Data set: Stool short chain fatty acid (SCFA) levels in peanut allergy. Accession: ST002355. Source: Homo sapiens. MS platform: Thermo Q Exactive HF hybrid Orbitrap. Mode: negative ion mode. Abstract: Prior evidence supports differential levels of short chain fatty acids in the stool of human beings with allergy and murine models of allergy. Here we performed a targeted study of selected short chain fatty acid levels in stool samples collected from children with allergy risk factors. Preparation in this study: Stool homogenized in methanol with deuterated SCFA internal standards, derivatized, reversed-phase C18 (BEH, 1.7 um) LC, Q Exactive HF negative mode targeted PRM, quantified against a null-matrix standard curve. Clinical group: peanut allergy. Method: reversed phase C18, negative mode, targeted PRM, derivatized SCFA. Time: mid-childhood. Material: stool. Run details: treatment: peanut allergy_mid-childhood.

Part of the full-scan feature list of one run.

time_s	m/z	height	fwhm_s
370	211.0968	2.2e4	75
370	240.9104	1.2e4	38
370	379.0722	1.1e4	2
370	279.9543	8.9e3	15
370	322.1109	8.6e3	2
370	204.9659	8.1e3	3
370	282.9494	6.9e3	3
371	357.0903	1.3e4	3
371	368.9189	6.7e3	6
371	352.8729	6.6e3	2
371	407.0946	9.1e3	3
371	407.2045	8.1e3	3
371	213.0761	6.9e3	3
371	241.1017	1.0e4	3
371	264.9282	9.9e3	65
371	250.0464	6.3e3	2
371	239.0531	1.8e4	56
371	373.9048	7.5e3	16
371	356.8302	6.7e3	2
371	231.8627	6.5e3	4
371	244.9849	6.5e3	3
371	284.9155	6.3e3	2
372	235.9900	8.7e3	21
372	200.1283	9.7e3	49
372	239.0920	1.1e4	42
372	168.8352	8.8e3	45
372	200.9397	8.8e3	48
372	158.8918	6.4e3	3
373	362.1469	8.6e3	2
373	197.8071	8.0e3	19
373	374.0772	7.6e3	2
373	238.0827	7.1e3	2
373	347.0583	6.8e3	2
373	311.0816	9.7e3	3
373	155.8730	6.3e3	4
373	176.8996	7.6e3	19
373	462.8786	6.9e3	2
373	245.1025	1.6e4	53
373	411.8544	9.1e3	38
373	203.8436	6.6e3	4
373	352.9117	6.4e3	6
373	306.8583	6.4e3	3
374	357.9536	9.0e3	2
374	444.8907	6.9e3	8
374	354.9666	9.8e3	1
374	383.9296	9.2e3	1
374	268.9204	6.5e3	5
374	357.1376	6.4e3	4
374	325.0551	2.7e4	3
374	258.0650	1.3e4	3
374	293.0444	1.0e4	3
374	348.9642	8.3e3	2
374	464.8687	7.1e3	3
374	237.9556	7.0e3	14
374	430.9279	6.6e3	8
374	174.0843	6.5e3	4
374	162.9072	6.3e3	4
374	381.9326	1.2e4	3
374	172.8669	7.9e3	26
374	391.9615	7.6e3	2
374	215.0666	7.5e3	2
374	250.9152	7.1e3	16
374	388.8736	6.8e3	4
374	368.9190	6.8e3	7
374	220.9232	6.5e3	3
374	417.9248	6.5e3	6
375	366.8745	8.3e3	30
375	198.9218	8.3e3	14
375	390.8741	8.2e3	15
375	168.9478	8.1e3	7
375	452.8716	6.9e3	16
375	265.9101	9.4e3	27
375	155.1429	8.0e3	11
376	313.8801	7.6e3	9
376	373.1323	6.4e3	8
376	267.8476	1.8e4	65
376	180.9289	1.2e4	21
376	291.1095	1.0e4	4
376	362.8739	1.3e4	49
376	250.0465	1.2e4	3
376	244.9849	6.7e3	5
376	309.0838	6.6e3	2
376	391.8965	1.2e4	59
376	336.1675	9.2e3	1
376	322.1516	9.1e3	2
376	273.0978	9.0e3	13
376	231.0869	6.9e3	22
377	420.8408	1.4e4	64
377	462.8787	7.0e3	3
377	301.9053	6.6e3	4
377	295.8814	7.8e3	14
377	287.1133	6.6e3	4
377	296.0884	1.1e4	2
377	294.1285	8.8e3	3
378	245.8926	7.1e3	7
378	347.1365	3.1e4	3
378	320.1175	1.3e4	3
378	350.0739	9.7e3	3
379	273.1341	8.7e3	42
379	222.9188	7.9e3	21
